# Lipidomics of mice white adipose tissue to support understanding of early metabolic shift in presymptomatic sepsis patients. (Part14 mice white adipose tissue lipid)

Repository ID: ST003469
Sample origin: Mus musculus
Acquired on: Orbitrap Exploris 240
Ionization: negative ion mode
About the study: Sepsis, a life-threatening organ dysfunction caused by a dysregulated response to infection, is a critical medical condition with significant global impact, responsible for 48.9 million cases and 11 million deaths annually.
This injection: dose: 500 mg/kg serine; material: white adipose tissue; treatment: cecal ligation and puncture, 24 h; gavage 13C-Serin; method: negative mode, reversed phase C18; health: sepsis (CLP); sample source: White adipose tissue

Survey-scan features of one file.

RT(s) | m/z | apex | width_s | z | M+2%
32 | 273.827 | 1.4e5 | 3 | - | -
32 | 275.824 | 1.4e5 | 3 | - | -
33 | 221.842 | 8.8e5 | 3 | - | -
33 | 255.822 | 6.9e5 | 3 | - | -
33 | 257.819 | 6.8e5 | 3 | - | -
33 | 209.834 | 6.2e5 | 3 | - | -
33 | 221.889 | 2.5e5 | 3 | - | -
33 | 339.916 | 2.4e5 | 3 | - | -
33 | 219.892 | 2.3e5 | 3 | - | -
33 | 259.816 | 2.1e5 | 3 | - | -
33 | 341.913 | 1.9e5 | 3 | - | -
33 | 231.917 | 1.7e5 | 8 | - | -
33 | 303.939 | 1.7e5 | 4 | - | -
33 | 261.892 | 1.5e5 | 5 | - | -
33 | 223.840 | 1.4e5 | 3 | - | -
33 | 494.106 | 1.4e5 | 3 | - | -
33 | 299.866 | 1.4e5 | 3 | - | -
33 | 297.869 | 1.3e5 | 3 | - | -
33 | 243.820 | 9.0e5 | 2 | - | -
33 | 228.846 | 8.8e5 | 3 | - | -
33 | 242.898 | 8.2e5 | 3 | - | -
33 | 230.843 | 6.5e5 | 3 | - | -
33 | 244.895 | 5.2e5 | 3 | - | -
33 | 206.855 | 4.7e5 | 2 | - | -
33 | 278.828 | 3.1e5 | 3 | - | -
33 | 280.825 | 2.0e5 | 3 | - | -
33 | 242.852 | 1.5e5 | 3 | - | -
34 | 252.927 | 1.8e5 | 4 | - | -
35 | 294.953 | 1.5e5 | 3 | - | -
35 | 226.966 | 1.8e5 | 8 | - | -
35 | 758.217 | 1.3e5 | 3 | - | -
37 | 204.974 | 2.0e5 | 7 | - | -
37 | 221.025 | 4.2e5 | 10 | - | -
37 | 272.959 | 1.8e5 | 8 | 1 | -
37 | 252.996 | 1.3e5 | 8 | - | -
38 | 288.936 | 5.5e5 | 20 | 1 | -
38 | 228.960 | 4.7e5 | 6 | 1 | -
38 | 291.885 | 4.2e5 | 5 | - | -
38 | 282.989 | 3.7e5 | 5 | 1 | 12
38 | 301.914 | 3.0e5 | 5 | - | -
38 | 299.002 | 2.8e5 | 9 | - | -
38 | 293.882 | 2.6e5 | 5 | - | -
38 | 301.000 | 2.1e5 | 4 | - | -
38 | 360.828 | 1.8e5 | 6 | - | -
38 | 461.977 | 1.7e5 | 3 | - | -
38 | 479.030 | 1.6e5 | 3 | - | -
38 | 327.862 | 1.4e5 | 4 | - | -
38 | 303.911 | 1.4e5 | 3 | - | -
38 | 229.874 | 1.4e5 | 13 | - | -
38 | 337.890 | 1.4e5 | 5 | - | -
38 | 301.931 | 7.8e5 | 5 | 1 | 7
38 | 365.903 | 7.1e5 | 5 | 1 | 69
38 | 385.961 | 6.8e5 | 5 | 1 | -
38 | 225.008 | 3.2e5 | 5 | - | -
38 | 254.937 | 2.6e5 | 4 | - | -
38 | 260.932 | 2.2e5 | 5 | - | -
38 | 262.930 | 2.2e5 | 5 | - | -
38 | 373.935 | 1.8e5 | 5 | - | -
38 | 349.916 | 1.7e5 | 5 | - | -
38 | 253.015 | 1.5e5 | 5 | - | -
38 | 357.966 | 1.4e5 | 5 | - | -
38 | 297.939 | 1.3e5 | 5 | - | -
38 | 355.009 | 1.3e5 | 4 | - | -
38 | 497.954 | 1.3e5 | 4 | - | -
38 | 361.916 | 1.3e5 | 5 | - | -
39 | 289.906 | 8.6e5 | 5 | 1 | 62
39 | 535.996 | 6.6e5 | 4 | 1 | 26
39 | 384.000 | 6.6e5 | 4 | 1 | 21
39 | 459.998 | 5.5e5 | 4 | 1 | 18
39 | 224.027 | 3.8e5 | 5 | - | -
39 | 342.992 | 3.4e5 | 5 | 1 | -
39 | 225.025 | 2.8e5 | 5 | - | -
39 | 255.945 | 2.0e5 | 5 | - | -
39 | 265.974 | 1.6e5 | 4 | - | -
39 | 241.039 | 1.4e5 | 5 | - | -
39 | 293.900 | 1.3e5 | 5 | - | -
40 | 219.060 | 4.4e5 | 8 | - | -
40 | 230.958 | 3.3e5 | 6 | - | -
40 | 325.017 | 1.9e5 | 4 | - | -
40 | 319.080 | 1.5e5 | 5 | - | -
40 | 327.015 | 1.5e5 | 5 | - | -
40 | 327.932 | 1.3e5 | 5 | - | -
40 | 610.015 | 1.8e5 | 3 | - | -
42 | 341.049 | 2.3e5 | 10 | - | -
42 | 321.059 | 2.2e5 | 4 | - | -
42 | 407.939 | 1.3e5 | 3 | - | -
42 | 255.770 | 1.3e5 | 3 | - | -
43 | 439.922 | 2.5e5 | 3 | - | -
43 | 441.919 | 2.2e5 | 2 | - | -
43 | 203.065 | 2.1e5 | 4 | - | -
43 | 401.950 | 1.7e5 | 3 | - | -
43 | 411.979 | 1.4e5 | 3 | - | -
44 | 210.884 | 3.7e5 | 5 | - | -
44 | 212.882 | 3.1e5 | 5 | - | -
44 | 400.859 | 2.5e5 | 4 | - | -
44 | 398.861 | 2.2e5 | 4 | - | -
44 | 259.924 | 1.4e5 | 5 | - | -
44 | 299.043 | 8.8e5 | 3 | - | -
44 | 269.131 | 8.0e5 | 3 | 1 | -
44 | 203.087 | 8.0e5 | 6 | - | -
44 | 315.058 | 5.3e5 | 3 | - | -
44 | 529.166 | 5.1e5 | 4 | - | -
44 | 304.958 | 4.7e5 | 5 | - | -
44 | 267.002 | 4.5e5 | 5 | - | -
44 | 261.070 | 4.1e5 | 5 | 1 | -
44 | 373.045 | 3.5e5 | 3 | 1 | -
44 | 295.091 | 3.0e5 | 3 | - | -
44 | 267.096 | 2.9e5 | 3 | - | -
44 | 351.034 | 2.4e5 | 4 | - | -
44 | 402.857 | 2.3e5 | 4 | - | -
44 | 469.058 | 2.2e5 | 3 | - | -
44 | 420.250 | 2.1e5 | 3 | - | -
44 | 374.244 | 2.0e5 | 3 | - | -
44 | 277.184 | 1.8e5 | 3 | - | -
44 | 379.069 | 1.8e5 | 3 | - | -
44 | 558.119 | 1.8e5 | 7 | - | -
44 | 387.959 | 1.7e5 | 7 | - | -
45 | 397.002 | 5.4e5 | 3 | - | -
45 | 384.950 | 5.3e5 | 3 | - | -
45 | 395.005 | 5.2e5 | 4 | - | -
45 | 226.007 | 4.8e5 | 3 | - | -
45 | 421.226 | 4.5e5 | 3 | - | -
45 | 404.150 | 4.4e5 | 4 | - | -
45 | 382.949 | 3.9e5 | 4 | - | -
45 | 339.200 | 3.4e5 | 4 | - | -
45 | 548.091 | 3.3e5 | 4 | - | -
45 | 493.242 | 3.2e5 | 12 | 1 | -
45 | 578.034 | 3.1e5 | 3 | - | -
45 | 351.074 | 3.0e5 | 3 | - | -
45 | 378.950 | 2.8e5 | 4 | - | -
45 | 380.949 | 2.8e5 | 3 | - | -
45 | 513.940 | 2.7e5 | 3 | - | -
45 | 269.000 | 2.2e5 | 5 | - | -
45 | 440.888 | 2.0e5 | 29 | - | -
45 | 670.251 | 1.8e5 | 5 | - | -
45 | 201.071 | 1.8e5 | 7 | - | -
45 | 321.982 | 1.7e5 | 5 | - | -
45 | 459.203 | 1.6e5 | 5 | - | -
45 | 729.177 | 1.5e5 | 12 | - | -
45 | 326.187 | 1.3e5 | 7 | - | -
46 | 338.984 | 6.3e5 | 5 | - | -
46 | 405.011 | 5.9e5 | 5 | 1 | -
46 | 240.059 | 5.1e5 | 5 | - | -
46 | 227.004 | 3.8e5 | 3 | - | -
46 | 241.056 | 3.7e5 | 5 | - | -
46 | 203.074 | 3.5e5 | 7 | - | -
46 | 381.950 | 3.0e5 | 4 | - | -
46 | 339.056 | 3.0e5 | 5 | - | -
46 | 434.871 | 2.3e5 | 24 | - | -
46 | 476.011 | 2.2e5 | 5 | - | -
46 | 299.027 | 2.2e5 | 4 | - | -
46 | 502.859 | 2.2e5 | 23 | - | -
46 | 386.951 | 1.7e5 | 3 | - | -
46 | 418.894 | 1.4e5 | 18 | - | -
46 | 431.967 | 1.3e5 | 4 | - | -
46 | 530.042 | 8.8e5 | 5 | 1 | -
46 | 265.148 | 7.8e5 | 4 | - | -
46 | 431.027 | 6.7e5 | 3 | 1 | -
46 | 608.036 | 6.0e5 | 5 | 1 | 36
46 | 399.035 | 4.7e5 | 7 | - | -
46 | 449.951 | 4.0e5 | 3 | - | -
46 | 459.980 | 3.8e5 | 3 | - | -
46 | 475.197 | 2.4e5 | 3 | - | -
46 | 427.990 | 2.0e5 | 7 | - | -
46 | 451.949 | 1.8e5 | 6 | - | -
47 | 371.958 | 9.0e5 | 5 | 1 | -
47 | 423.935 | 8.1e5 | 5 | 1 | 40
47 | 261.114 | 5.6e5 | 3 | - | -
47 | 327.034 | 5.6e5 | 6 | - | -
47 | 377.946 | 4.9e5 | 4 | - | -
47 | 451.969 | 4.3e5 | 5 | 1 | -
47 | 371.040 | 2.9e5 | 5 | - | -
47 | 329.030 | 2.8e5 | 5 | - | -
47 | 398.035 | 2.7e5 | 5 | - | -
47 | 339.992 | 2.3e5 | 5 | - | -
47 | 330.953 | 2.2e5 | 5 | - | -
47 | 400.972 | 2.0e5 | 6 | - | -
47 | 390.943 | 1.3e5 | 4 | - | -
47 | 439.922 | 1.3e5 | 3 | - | -
48 | 328.955 | 5.0e5 | 5 | - | -
48 | 367.918 | 4.1e5 | 6 | - | -
48 | 396.959 | 3.8e5 | 5 | 1 | -
48 | 365.090 | 2.6e5 | 4 | - | -
48 | 361.929 | 2.1e5 | 4 | - | -
48 | 518.058 | 1.5e5 | 5 | - | -
48 | 329.964 | 1.4e5 | 4 | - | -
48 | 441.940 | 1.3e5 | 3 | - | -
48 | 297.153 | 5.3e5 | 6 | 1 | -
48 | 682.055 | 1.8e5 | 5 | - | -
48 | 488.994 | 1.8e5 | 7 | - | -
49 | 549.090 | 9.1e5 | 3 | 1 | 23
49 | 293.087 | 4.1e5 | 5 | - | -
49 | 434.010 | 3.5e5 | 3 | - | -
49 | 417.962 | 2.8e5 | 6 | - | -
49 | 393.960 | 2.2e5 | 3 | - | -
49 | 683.056 | 1.3e5 | 4 | - | -
50 | 399.901 | 7.3e5 | 3 | 1 | 105
50 | 603.991 | 6.3e5 | 3 | 1 | 91
50 | 401.992 | 6.1e5 | 3 | 1 | -
50 | 451.016 | 5.5e5 | 3 | 1 | 17
50 | 415.086 | 5.2e5 | 3 | - | -
50 | 391.964 | 5.1e5 | 3 | - | -
50 | 413.924 | 4.7e5 | 3 | - | -
50 | 285.065 | 4.5e5 | 3 | - | -
50 | 417.046 | 3.9e5 | 3 | - | -
50 | 371.065 | 3.7e5 | 5 | - | -
50 | 622.052 | 3.5e5 | 3 | - | -
50 | 469.941 | 3.2e5 | 4 | - | -
50 | 612.023 | 3.1e5 | 3 | - | -
50 | 403.895 | 3.1e5 | 3 | - | -
50 | 444.039 | 2.8e5 | 3 | - | -
50 | 283.066 | 2.8e5 | 3 | - | -
50 | 407.933 | 2.7e5 | 3 | 1 | -
50 | 459.912 | 2.6e5 | 3 | - | -
50 | 471.938 | 2.2e5 | 3 | - | -
50 | 445.041 | 2.0e5 | 3 | - | -
50 | 493.063 | 1.8e5 | 3 | - | -
50 | 570.846 | 1.6e5 | 26 | - | -
50 | 607.986 | 1.6e5 | 3 | - | -
50 | 461.909 | 1.5e5 | 4 | - | -
50 | 333.118 | 1.5e5 | 6 | - | -
50 | 436.008 | 1.4e5 | 3 | - | -
50 | 477.964 | 5.4e5 | 8 | 1 | 54
50 | 487.993 | 5.3e5 | 7 | - | -
50 | 540.115 | 4.8e5 | 3 | - | -
50 | 232.764 | 3.6e5 | 18 | - | -
50 | 234.761 | 2.7e5 | 16 | - | -
50 | 469.021 | 2.2e5 | 4 | - | -
50 | 378.204 | 1.7e5 | 3 | - | -
51 | 530.087 | 7.3e5 | 3 | - | -
51 | 325.996 | 6.0e5 | 3 | 1 | 59
51 | 459.039 | 5.8e5 | 8 | - | -
51 | 336.025 | 5.7e5 | 3 | - | -
51 | 511.162 | 4.1e5 | 3 | 1 | -
51 | 532.083 | 3.4e5 | 3 | - | -
51 | 346.054 | 2.8e5 | 3 | - | -
51 | 338.022 | 2.3e5 | 3 | - | -
51 | 494.109 | 2.0e5 | 3 | - | -
52 | 642.034 | 5.1e5 | 3 | 1 | 53
52 | 309.174 | 1.6e5 | 4 | - | -
53 | 441.937 | 8.8e5 | 3 | 1 | -
53 | 445.976 | 8.6e5 | 5 | 1 | -
53 | 451.966 | 7.3e5 | 4 | 1 | -
53 | 456.005 | 6.8e5 | 3 | 1 | -
53 | 497.954 | 5.7e5 | 3 | 1 | 37
53 | 507.983 | 5.5e5 | 4 | 1 | 26
53 | 606.057 | 5.2e5 | 3 | 1 | 33
53 | 536.299 | 4.4e5 | 4 | 1 | -
53 | 568.128 | 4.0e5 | 3 | 1 | -
53 | 473.054 | 3.6e5 | 3 | - | -
53 | 297.047 | 3.3e5 | 5 | - | -
53 | 474.991 | 3.3e5 | 3 | - | -
53 | 623.109 | 3.3e5 | 3 | - | -
53 | 299.026 | 3.2e5 | 5 | 1 | -
53 | 479.029 | 3.1e5 | 3 | - | -
53 | 497.034 | 2.6e5 | 3 | - | -
53 | 401.051 | 2.6e5 | 3 | - | -
53 | 460.949 | 2.6e5 | 3 | - | -
53 | 421.226 | 2.2e5 | 3 | - | -
53 | 230.766 | 2.0e5 | 14 | - | -
53 | 464.961 | 2.0e5 | 3 | - | -
53 | 433.042 | 1.9e5 | 2 | - | -
53 | 460.040 | 1.7e5 | 7 | - | -
53 | 716.052 | 1.6e5 | 3 | - | -
53 | 445.060 | 1.4e5 | 4 | - | -
54 | 525.988 | 4.5e5 | 5 | - | -
54 | 470.978 | 3.6e5 | 4 | 1 | 23
54 | 740.042 | 2.7e5 | 3 | 1 | -
54 | 515.959 | 2.3e5 | 4 | 1 | -
54 | 472.054 | 1.8e5 | 3 | - | -
54 | 255.770 | 1.7e5 | 13 | - | -
54 | 540.000 | 1.6e5 | 2 | - | -
54 | 402.974 | 1.6e5 | 3 | - | -
54 | 550.030 | 1.5e5 | 3 | - | -
54 | 403.048 | 1.4e5 | 3 | - | -
54 | 507.939 | 2.7e5 | 3 | 1 | -
54 | 586.315 | 2.6e5 | 4 | 1 | -
54 | 380.220 | 2.5e5 | 3 | - | -
54 | 535.019 | 1.6e5 | 5 | 1 | -
54 | 353.200 | 1.4e5 | 3 | - | -
55 | 666.059 | 5.3e5 | 5 | 1 | 38
55 | 489.014 | 4.3e5 | 3 | 1 | -
55 | 423.927 | 6.9e5 | 4 | 1 | 84
55 | 205.840 | 2.2e5 | 14 | - | -
55 | 431.961 | 1.8e5 | 3 | - | -
55 | 427.921 | 1.5e5 | 3 | - | -
56 | 253.181 | 1.8e5 | 3 | - | -
56 | 498.262 | 1.8e5 | 3 | - | -
56 | 491.998 | 1.3e5 | 4 | - | -
57 | 494.289 | 1.5e5 | 5 | - | -
57 | 473.073 | 1.5e5 | 7 | 1 | -
58 | 680.075 | 7.5e5 | 3 | 1 | -
58 | 224.027 | 3.4e5 | 5 | 1 | -
58 | 207.837 | 2.7e5 | 14 | - | -
58 | 293.179 | 2.5e5 | 3 | - | -
58 | 225.025 | 2.3e5 | 5 | - | -
58 | 424.087 | 2.2e5 | 4 | 1 | 50
59 | 325.184 | 8.3e5 | 7 | 1 | -
59 | 474.262 | 4.0e5 | 5 | 1 | -
59 | 406.236 | 7.7e5 | 4 | 1 | -
59 | 501.099 | 5.8e5 | 4 | 1 | 12
59 | 426.103 | 1.7e5 | 4 | - | -
60 | 562.012 | 2.3e5 | 6 | 1 | 29
60 | 233.155 | 2.1e5 | 4 | - | -
60 | 680.318 | 1.8e5 | 4 | 1 | -
60 | 742.288 | 1.5e5 | 4 | 1 | -
61 | 489.050 | 3.5e5 | 4 | 1 | 25
61 | 313.078 | 9.3e5 | 5 | 1 | 11
61 | 518.004 | 3.2e5 | 4 | 1 | -
61 | 507.975 | 3.0e5 | 3 | - | -
61 | 359.083 | 1.6e5 | 3 | - | -
61 | 509.969 | 1.6e5 | 7 | 1 | -
61 | 493.923 | 1.4e5 | 3 | - | -
62 | 204.974 | 1.5e5 | 12 | - | -
62 | 503.952 | 1.3e5 | 3 | - | -
63 | 299.002 | 3.6e5 | 30 | - | -
63 | 450.262 | 3.4e5 | 5 | 1 | -
63 | 718.288 | 2.6e5 | 5 | 1 | -
63 | 656.318 | 2.5e5 | 5 | 1 | -
63 | 654.236 | 1.9e5 | 3 | - | -
63 | 592.266 | 1.6e5 | 4 | - | -
63 | 252.997 | 1.4e5 | 33 | - | -
63 | 343.228 | 1.4e5 | 5 | - | -
63 | 512.166 | 1.3e5 | 64 | - | -
63 | 533.998 | 8.3e5 | 2 | 1 | 26
63 | 513.941 | 7.6e5 | 3 | 1 | -
63 | 425.053 | 2.7e5 | 3 | - | -
65 | 530.023 | 7.2e5 | 3 | 1 | -
65 | 582.002 | 6.7e5 | 3 | 1 | 26
65 | 571.973 | 6.1e5 | 3 | 1 | 57
65 | 519.995 | 5.9e5 | 4 | 1 | -
65 | 814.061 | 5.4e5 | 3 | 1 | 69
65 | 203.087 | 4.7e5 | 5 | - | -
65 | 497.910 | 3.6e5 | 4 | 1 | 71
65 | 515.957 | 3.6e5 | 3 | 1 | -
65 | 600.007 | 3.0e5 | 4 | 1 | -
65 | 547.073 | 2.7e5 | 3 | 1 | -
65 | 549.010 | 2.6e5 | 4 | 1 | -
65 | 553.049 | 2.3e5 | 3 | 1 | -
65 | 546.073 | 2.1e5 | 3 | - | -
65 | 475.072 | 2.1e5 | 3 | - | -
65 | 864.090 | 1.9e5 | 3 | - | -
65 | 203.074 | 1.8e5 | 4 | - | -
65 | 614.020 | 1.8e5 | 3 | - | -
65 | 477.068 | 1.7e5 | 2 | - | -
65 | 571.054 | 1.6e5 | 3 | - | -
65 | 784.994 | 1.6e5 | 3 | - | -
65 | 500.907 | 1.5e5 | 3 | - | -
65 | 552.273 | 6.1e5 | 3 | 1 | -
65 | 541.295 | 3.6e5 | 3 | 1 | -
65 | 531.267 | 2.3e5 | 3 | - | -
65 | 609.282 | 2.3e5 | 3 | - | -
65 | 544.997 | 2.2e5 | 4 | 1 | -
65 | 495.290 | 2.2e5 | 3 | - | -
65 | 558.285 | 2.0e5 | 3 | - | -
65 | 845.164 | 1.7e5 | 3 | - | -
65 | 519.078 | 1.5e5 | 3 | - | -
65 | 560.982 | 1.5e5 | 4 | - | -
66 | 339.200 | 4.6e5 | 7 | 1 | -
66 | 221.155 | 2.6e5 | 3 | - | -
66 | 630.235 | 2.4e5 | 3 | 1 | -
66 | 568.265 | 2.2e5 | 4 | - | -
67 | 319.228 | 1.6e5 | 3 | - | -
67 | 398.072 | 1.4e5 | 3 | - | -
67 | 496.305 | 2.6e5 | 4 | - | -
68 | 476.278 | 9.1e5 | 7 | 1 | -
68 | 526.293 | 3.7e5 | 3 | 1 | -
68 | 632.318 | 2.7e5 | 5 | 1 | -
68 | 694.288 | 2.3e5 | 5 | - | -
68 | 504.309 | 1.7e5 | 5 | 1 | -
69 | 528.273 | 7.9e5 | 3 | 1 | -
69 | 552.330 | 1.9e5 | 4 | - | -
69 | 526.315 | 1.9e5 | 4 | 1 | -
70 | 609.038 | 1.7e5 | 3 | 1 | 29
71 | 408.252 | 9.4e5 | 4 | 1 | -
71 | 590.346 | 4.9e5 | 7 | 1 | 7
72 | 215.868 | 2.9e5 | 14 | - | -
75 | 526.294 | 3.8e5 | 4 | 1 | -
75 | 502.294 | 3.2e5 | 5 | 1 | -
75 | 423.140 | 3.0e5 | 3 | 1 | 64
75 | 443.197 | 1.5e5 | 4 | 1 | -
75 | 433.168 | 1.3e5 | 3 | - | -
75 | 434.267 | 3.6e5 | 5 | 1 | -
75 | 371.066 | 1.5e5 | 3 | 1 | -
76 | 283.031 | 6.7e5 | 4 | - | -
76 | 511.970 | 2.0e5 | 3 | - | -
76 | 557.957 | 1.4e5 | 3 | 1 | 45
76 | 284.031 | 1.3e5 | 4 | - | -
77 | 497.946 | 3.2e5 | 5 | 1 | 89
77 | 563.033 | 2.2e5 | 4 | 1 | 30
77 | 581.957 | 1.6e5 | 4 | - | -
77 | 489.278 | 2.7e5 | 5 | 1 | -
78 | 221.842 | 3.6e5 | 16 | - | -
78 | 205.840 | 2.3e5 | 13 | - | -
79 | 616.361 | 4.5e5 | 5 | 1 | -
79 | 217.866 | 2.0e5 | 15 | - | -
79 | 511.961 | 4.0e5 | 3 | 1 | 78
79 | 382.077 | 2.5e5 | 3 | - | -
80 | 207.976 | 3.0e5 | 22 | - | -
80 | 764.291 | 2.4e5 | 5 | 1 | -
